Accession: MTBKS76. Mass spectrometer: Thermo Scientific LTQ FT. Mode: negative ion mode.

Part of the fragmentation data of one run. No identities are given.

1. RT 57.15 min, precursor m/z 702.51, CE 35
255.13/356
267.13/999
268.24/138
452.21/175
453.20/39
464.30/40
599.28/78
619.18/59
627.40/64
628.35/33
633.57/39
637.18/50
642.68/42
643.84/35
654.54/59
655.15/192
656.06/46

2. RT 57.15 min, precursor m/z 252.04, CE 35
131.90/258
184.94/61
194.97/115
196.01/71
207.98/755
209.05/165
222.94/999
223.92/776
225.07/97
251.96/371

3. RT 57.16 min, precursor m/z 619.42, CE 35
355.08/131
365.30/168
403.91/131
462.75/202
464.49/234
476.67/144
491.43/147
523.12/135
535.84/136
541.23/159
549.71/203
550.62/156
551.30/183
551.97/510
552.84/138
554.45/256
559.35/139
571.94/267
573.47/999
574.10/874
599.41/299
600.34/144

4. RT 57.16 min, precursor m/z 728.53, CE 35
267.17/679
268.25/77
281.21/430
282.11/86
295.08/32
379.87/38
478.34/138
484.58/56
590.80/76
599.28/89
659.11/999
660.22/361
661.17/99
667.38/205
668.25/184
669.05/42
680.89/84
681.99/50
683.08/159
709.25/107
710.08/285

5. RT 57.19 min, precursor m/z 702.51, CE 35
255.13/265
256.17/53
267.18/999
268.21/174
452.20/134
460.62/45
464.21/39
599.34/76
619.36/34
627.40/91
634.05/66
636.78/39
637.65/49
642.72/70
643.66/39
644.56/56
654.17/54
655.10/244
656.07/107
657.01/47

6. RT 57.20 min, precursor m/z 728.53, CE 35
267.18/915
268.34/283
281.24/557
282.25/132
478.15/137
590.44/74
591.82/59
592.63/57
658.69/100
659.32/999
660.25/613
661.27/157
666.76/83
667.39/87
668.09/299
680.70/84
681.58/89
682.41/78
683.16/130
684.31/81
709.48/169
710.12/518

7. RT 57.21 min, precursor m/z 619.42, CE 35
270.82/161
353.19/164
355.23/186
384.52/114
425.50/109
463.23/186
464.68/117
471.18/191
478.78/107
532.93/118
538.83/143
550.43/253
551.54/457
552.47/524
571.41/168
572.30/404
573.87/999
575.29/182
576.70/202
589.49/176
598.65/179
600.81/385

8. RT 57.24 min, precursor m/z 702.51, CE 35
255.29/265
256.25/62
267.18/999
268.34/122
452.18/92
453.33/40
460.90/72
599.39/106
627.23/115
635.00/32
638.00/43
642.99/35
644.71/38
654.95/302
656.12/86
657.25/32
683.03/39

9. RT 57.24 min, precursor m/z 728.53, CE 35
234.01/49
267.20/805
268.34/177
281.25/440
282.32/37
478.20/161
590.56/51
592.14/45
592.84/31
659.19/999
660.34/345
661.18/90
662.99/37
667.33/108
668.37/159
681.12/167
683.21/41
684.27/38
710.11/294

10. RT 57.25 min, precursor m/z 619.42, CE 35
294.86/120
313.94/140
365.29/137
383.33/198
432.01/117
462.91/167
466.74/197
480.35/118
483.96/357
491.00/164
529.00/206
537.44/151
538.86/345
550.39/165
551.34/427
571.75/323
573.18/999
573.96/359
575.99/121
583.24/258
599.38/220
600.77/286

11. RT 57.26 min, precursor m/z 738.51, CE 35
279.16/999
280.11/167
363.00/43
458.16/40
476.27/181
524.77/35
558.57/37
602.68/34
668.31/82
669.13/120
670.57/35
678.11/45
690.93/112
691.88/74
693.07/73
694.31/32
704.60/33
707.27/447
718.38/68
719.20/54
720.44/39

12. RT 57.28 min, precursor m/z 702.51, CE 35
255.22/247
267.10/999
268.24/117
452.27/128
453.27/44
464.23/38
599.33/78
627.27/77
628.40/48
632.92/47
634.01/30
637.33/51
642.59/45
655.16/270
656.24/118
657.09/34

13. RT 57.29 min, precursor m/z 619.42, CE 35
349.12/203
354.17/172
376.02/190
415.72/229
418.25/254
438.04/583
445.40/303
447.32/315
475.30/258
505.73/497
529.36/196
548.70/195
549.54/242
550.96/724
551.78/370
552.64/225
571.54/243
572.25/301
573.08/382
573.90/999
575.82/755
600.08/208

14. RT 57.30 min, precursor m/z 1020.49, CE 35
295.34/285
397.00/280
415.15/143
630.12/63
693.18/68
708.08/53
897.40/79
898.29/108
925.89/96
927.19/139
942.10/62
943.19/72
958.28/999
959.31/420
972.79/119
974.26/120
976.33/148
987.17/54
999.95/80
1001.12/74
1002.36/137
1003.25/156

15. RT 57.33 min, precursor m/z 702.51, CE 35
255.19/238
256.19/58
267.28/999
268.18/136
452.29/92
599.45/105
627.23/65
632.73/32
642.79/104
654.60/70
655.20/191
656.15/56
657.95/46

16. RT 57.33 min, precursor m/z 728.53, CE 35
233.80/62
267.21/870
268.19/173
281.17/462
282.25/141
295.24/51
478.10/176
524.75/43
590.88/135
592.02/111
600.36/40
659.22/999
660.41/351
661.33/87
662.95/59
667.17/188
668.25/159
669.17/98
670.36/39
680.89/59
681.92/110
709.94/446

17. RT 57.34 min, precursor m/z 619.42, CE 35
247.17/156
311.07/165
357.32/191
361.03/217
376.24/237
394.10/144
445.11/176
465.07/500
482.44/142
492.37/141
504.13/277
505.76/161
535.14/291
550.89/939
551.77/185
552.58/288
571.90/203
572.91/461
573.87/999
574.77/191
576.10/223
599.51/334

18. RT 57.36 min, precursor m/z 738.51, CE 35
279.17/999
280.32/98
476.22/135
477.38/64
668.19/46
669.03/73
669.86/53
670.90/35
691.42/79
692.52/77
693.29/68
707.16/406
715.56/32
716.51/36
718.61/35
721.07/35

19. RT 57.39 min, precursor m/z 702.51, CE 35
255.27/318
256.19/57
266.70/37
267.30/999
268.12/160
452.17/211
453.21/55
599.28/99
619.16/63
627.39/75
633.70/42
634.97/46
637.32/43
642.77/59
644.28/62
655.00/201
655.92/71
656.93/37
657.91/31

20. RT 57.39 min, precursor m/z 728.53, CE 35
267.19/999
268.17/159
281.19/464
282.18/193
295.19/63
414.96/35
464.44/59
478.32/199
590.49/34
592.10/51
592.95/104
600.08/58
659.12/929
660.28/338
661.28/123
667.24/143
668.18/243
680.91/75
681.81/122
683.37/34
705.15/37
709.99/187

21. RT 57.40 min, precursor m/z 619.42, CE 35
305.16/121
352.99/132
355.98/136
375.70/205
412.58/130
445.15/186
453.22/190
483.94/246
518.20/153
533.07/196
536.54/126
538.14/235
550.81/448
551.78/541
552.49/127
561.99/200
568.32/134
572.83/723
573.86/999
574.99/156
576.08/473
617.40/124

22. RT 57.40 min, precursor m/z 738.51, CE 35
271.11/32
279.22/999
280.21/229
476.17/128
477.34/40
527.12/31
668.20/31
669.41/55
673.14/34
692.18/86
693.13/49
694.06/91
695.22/68
705.23/44
707.23/561
720.35/36

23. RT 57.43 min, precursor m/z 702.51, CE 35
255.21/278
256.24/52
267.15/999
268.20/176
452.27/161
453.27/45
460.90/65
599.38/77
627.40/49
632.82/33
634.93/30
642.93/79
655.03/193
656.09/111

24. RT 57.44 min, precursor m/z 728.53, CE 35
267.13/999
268.26/115
281.15/546
282.27/104
478.19/196
479.35/74
591.59/36
592.67/51
599.16/55
651.00/41
659.19/926
660.26/416
661.24/69
667.20/101
668.09/145
680.28/34
681.00/35
681.93/92
683.27/43
708.91/44
710.08/395
711.11/31

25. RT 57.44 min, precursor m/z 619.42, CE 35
232.98/101
347.25/98
377.30/72
383.25/64
398.25/121
459.11/133
464.89/109
479.83/73
483.54/74
529.25/98
533.87/108
549.86/146
551.03/294
551.83/172
558.32/107
572.26/114
573.15/501
573.97/999
574.84/110
587.81/84
600.20/151
601.18/167

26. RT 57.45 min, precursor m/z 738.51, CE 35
279.23/999
280.02/118
458.98/43
476.25/159
504.39/75
617.24/44
618.22/41
622.73/35
668.86/89
670.03/90
676.39/84
690.92/37
692.24/63
693.00/62
693.94/74
705.69/33
707.24/521
720.12/57
721.27/41
727.76/37

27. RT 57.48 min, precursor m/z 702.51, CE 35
255.23/231
256.11/47
267.15/999
268.19/134
452.25/134
460.81/34
599.37/90
633.24/30
642.75/45
655.30/98
656.20/55
657.31/48
683.18/43

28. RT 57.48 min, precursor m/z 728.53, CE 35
267.19/973
268.34/113
281.26/513
282.24/49
422.31/33
478.16/184
479.11/33
590.48/32
591.88/109
592.72/66
625.83/44
659.18/999
660.26/245
661.46/87
667.43/152
668.15/137
680.78/93
681.62/36
682.83/93
709.42/88
710.05/138

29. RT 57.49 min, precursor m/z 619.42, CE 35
209.26/201
241.35/238
293.03/279
309.22/311
353.88/257
355.08/219
401.01/193
464.94/332
466.95/199
483.72/440
501.25/187
550.73/458
551.92/999
552.59/212
561.29/225
571.73/559
572.77/635
573.45/759
574.08/942
589.08/217
596.07/215
601.10/730

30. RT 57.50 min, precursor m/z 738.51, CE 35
279.17/999
280.22/134
476.24/168
579.88/50
602.71/38
668.81/88
676.44/47
690.58/43
691.44/38
693.12/58
694.23/41
706.81/91
707.44/270
720.90/40

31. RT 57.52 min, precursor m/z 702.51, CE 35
255.17/317
267.13/999
268.36/142
452.28/168
599.55/136
632.98/42
637.20/35
642.75/50
644.51/32
655.03/104
656.01/61

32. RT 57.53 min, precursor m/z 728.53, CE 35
267.19/999
268.26/173
281.33/423
282.19/47
295.27/53
464.27/44
478.21/150
478.95/35
590.85/62
592.11/67
645.67/36
659.20/819
660.33/379
661.34/42
662.68/37
667.35/89
668.07/218
681.00/70
681.80/33
708.60/34
709.96/365

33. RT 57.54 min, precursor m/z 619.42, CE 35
270.99/111
285.24/105
337.19/183
397.37/108
398.92/159
445.17/448
478.03/150
483.08/265
483.92/105
491.99/94
519.17/144
549.54/128
551.08/562
551.80/630
552.56/366
572.24/345
573.36/999
574.08/324
585.21/133
600.80/316
601.80/165
610.11/168

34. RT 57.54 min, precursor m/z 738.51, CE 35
279.13/999
280.14/135
476.30/179
477.14/65
664.82/37
670.84/32
690.99/72
691.92/62
695.19/48
705.35/33
707.34/385
713.23/31
719.48/56
720.32/33

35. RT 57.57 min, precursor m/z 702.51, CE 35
255.25/306
256.26/52
267.24/999
268.25/124
452.30/133
453.25/36
461.04/53
599.45/98
635.19/37
642.45/37
643.24/31
654.68/45
655.42/73
656.69/42

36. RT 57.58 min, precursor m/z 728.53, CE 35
267.16/999
268.24/157
281.31/505
282.39/92
295.26/53
379.87/33
477.68/43
478.34/155
479.32/39
508.33/36
590.76/76
659.23/884
660.20/400
661.22/159
666.63/33
667.37/89
668.23/233
681.01/74
681.82/73
682.92/52
709.93/384

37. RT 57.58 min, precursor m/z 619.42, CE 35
308.98/251
425.75/149
437.39/131
445.22/321
450.96/175
457.89/147
463.11/221
465.87/121
473.29/207
483.47/198
484.08/163
534.68/198
550.76/337
551.96/339
571.70/347
572.78/436
573.93/999
575.19/290
588.22/223
597.64/294
599.34/170
601.46/155

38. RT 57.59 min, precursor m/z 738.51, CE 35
279.22/999
280.35/98
476.18/119
477.18/57
676.47/30
679.49/35
691.89/47
692.73/63
705.56/35
706.67/51
707.31/263
720.11/35
721.30/37

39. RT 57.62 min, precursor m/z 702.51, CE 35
255.20/223
267.20/999
268.32/148
452.23/130
599.29/58
654.95/34
656.04/61
657.14/33

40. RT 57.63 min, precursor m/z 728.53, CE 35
233.83/36
267.25/999
268.29/177
281.17/527
282.28/53
478.27/170
479.26/83
489.03/37
589.93/49
591.09/43
659.15/917
660.27/324
661.25/154
667.16/163
668.10/96
680.77/126
681.98/146
682.95/71
684.03/43
707.18/61
708.83/66
709.98/209

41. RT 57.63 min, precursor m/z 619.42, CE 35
209.10/183
239.66/158
278.98/199
401.33/141
437.48/136
445.14/395
447.38/366
479.08/143
482.86/271
483.85/347
532.36/134
549.89/355
551.05/541
551.69/431
552.40/291
562.77/225
571.19/132
572.31/264
573.60/999
589.50/190
602.32/256
617.34/296

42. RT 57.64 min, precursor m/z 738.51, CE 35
279.15/999
280.18/97
458.37/40
476.17/119
602.96/32
669.00/52
690.94/85
692.54/76
693.51/69
694.18/39
695.54/39
697.75/33
707.27/168

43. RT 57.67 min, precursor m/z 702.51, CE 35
255.25/319
267.19/999
268.16/218
452.19/149
599.35/126
634.56/39
642.91/64
644.47/59
654.65/68
655.43/47
685.09/41

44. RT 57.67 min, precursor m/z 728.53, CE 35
267.15/999
268.27/145
281.23/482
282.27/131
295.24/61
478.37/208
565.27/38
592.12/95
659.22/976
660.26/289
661.45/88
667.29/113
668.12/180
669.15/42
680.62/68
681.35/85
682.54/53
683.18/40
708.40/38
709.66/85
710.26/296

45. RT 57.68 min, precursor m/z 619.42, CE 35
308.45/186
311.22/218
383.31/198
396.01/218
430.96/189
445.38/329
449.48/280
463.06/614
464.89/396
483.95/368
530.01/217
532.82/185
540.74/334
551.64/999
562.99/222
571.83/449
573.22/990
573.97/816
575.42/202
587.32/246
600.27/532
601.35/375

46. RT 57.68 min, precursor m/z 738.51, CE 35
279.20/999
280.31/180
457.97/30
476.22/131
479.12/31
596.82/41
600.62/37
655.97/39
668.97/71
690.24/43
690.97/73
693.22/60
694.08/45
695.26/34
707.35/58
721.27/30

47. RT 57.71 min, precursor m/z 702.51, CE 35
255.25/348
256.26/55
267.23/999
268.25/170
452.21/117
460.85/32
599.38/69
632.63/34
642.74/54
644.72/33
654.69/43
655.54/57
656.31/41
657.07/37

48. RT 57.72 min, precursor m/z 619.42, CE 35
295.05/136
306.18/165
411.38/240
424.14/164
463.21/189
464.21/200
465.15/215
466.92/202
483.07/123
483.90/183
525.84/140
534.70/272
541.88/153
551.46/418
552.24/539
558.36/177
573.08/668
573.97/999
574.82/394
585.03/162
589.52/195
596.45/321

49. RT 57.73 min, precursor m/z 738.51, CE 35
279.25/999
280.33/226
456.18/44
476.31/263
504.28/53
517.43/31
671.25/31
673.31/53
676.63/38
691.02/32
692.34/46
693.03/62
707.30/86
720.16/49
721.27/41

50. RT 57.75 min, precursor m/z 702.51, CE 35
255.21/232
267.15/999
268.19/134
452.18/178
599.33/71
634.83/34
654.84/36
656.58/57
678.75/34

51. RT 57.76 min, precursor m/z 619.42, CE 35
352.93/204
385.25/285
441.11/348
447.10/353
451.04/207
453.34/246
462.70/284
466.62/197
477.98/235
483.21/277
484.20/553
524.03/239
534.22/262
549.66/444
551.24/227
552.34/789
573.04/999
573.84/470
574.83/228
595.91/507
598.67/283
600.14/323

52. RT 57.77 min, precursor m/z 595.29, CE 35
207.10/97
223.06/230
240.97/454
279.17/136
304.10/124
305.08/88
315.01/999
333.10/108
356.04/110
453.04/137
475.39/73
525.83/148
526.79/277
531.04/76
534.05/240
535.13/184
536.05/92
548.16/861
549.12/235
550.00/150
575.35/150
576.42/75

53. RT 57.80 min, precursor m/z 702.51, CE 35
255.29/312
256.27/52
267.17/999
268.25/139
446.24/37
452.13/167
460.65/32
599.44/62
642.68/61
655.16/68
678.49/46
680.09/41

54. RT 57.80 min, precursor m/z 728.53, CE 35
267.20/899
268.18/164
281.20/489
282.30/119
464.26/40
478.34/212
479.37/52
590.75/152
591.94/71
642.65/39
659.14/999
660.14/478
661.25/80
667.23/54
668.17/107
680.89/33
681.91/168
683.10/41
685.04/59
708.78/33
709.99/331

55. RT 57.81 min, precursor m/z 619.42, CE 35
219.99/140
340.22/136
429.15/148
437.88/139
464.79/141
466.95/134
479.88/112
483.03/498
496.16/206
522.17/173
527.85/273
528.51/122
534.62/210
550.66/501
551.77/999
552.88/192
572.18/114
573.67/766
574.41/267
583.21/205
586.97/165
599.50/142

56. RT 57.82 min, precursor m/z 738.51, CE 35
279.21/999
280.23/152
475.66/77
476.29/110
668.47/45
669.84/33
670.52/33
676.40/34
678.06/45
690.81/58
691.89/77
693.04/79
694.14/61
707.28/82
718.48/105
719.49/62

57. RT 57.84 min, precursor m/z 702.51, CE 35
255.26/322
256.24/44
267.18/999
268.17/155
452.26/195
453.28/43
599.37/76
655.04/50
679.40/62

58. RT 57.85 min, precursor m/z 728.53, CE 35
267.26/999
268.29/183
281.15/531
282.23/59
446.14/40
464.59/36
478.22/168
479.29/66
592.42/74
630.09/42
659.14/881
660.19/419
661.44/142
667.46/49
668.21/129
681.07/100
681.97/129
709.97/333

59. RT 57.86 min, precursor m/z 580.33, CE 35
520.17/999
521.26/263

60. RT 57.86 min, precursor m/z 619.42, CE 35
203.40/320
218.98/236
309.01/235
354.77/367
463.01/331
483.88/580
484.66/318
518.82/236
522.88/251
527.82/285
533.72/240
542.04/335
550.55/541
551.28/484
552.32/999
571.58/772
572.73/531
573.35/568
574.12/691
574.96/593
581.98/566
600.20/211

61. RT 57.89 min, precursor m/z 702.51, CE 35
255.22/250
256.30/39
267.20/999
268.24/153
452.23/182
599.36/113
632.85/30
634.87/42
654.76/37
656.75/49
678.79/74
683.01/35

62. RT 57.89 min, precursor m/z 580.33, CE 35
520.15/999
521.16/248

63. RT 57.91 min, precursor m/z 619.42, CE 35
307.98/162
427.19/141
465.48/197
482.70/150
483.63/689
484.69/138
497.00/226
519.14/320
521.87/134
529.79/176
551.05/705
551.92/937
556.33/138
557.55/134
559.66/125
571.53/117
572.57/118
573.67/999
574.88/685
575.86/237
598.05/162
600.67/215
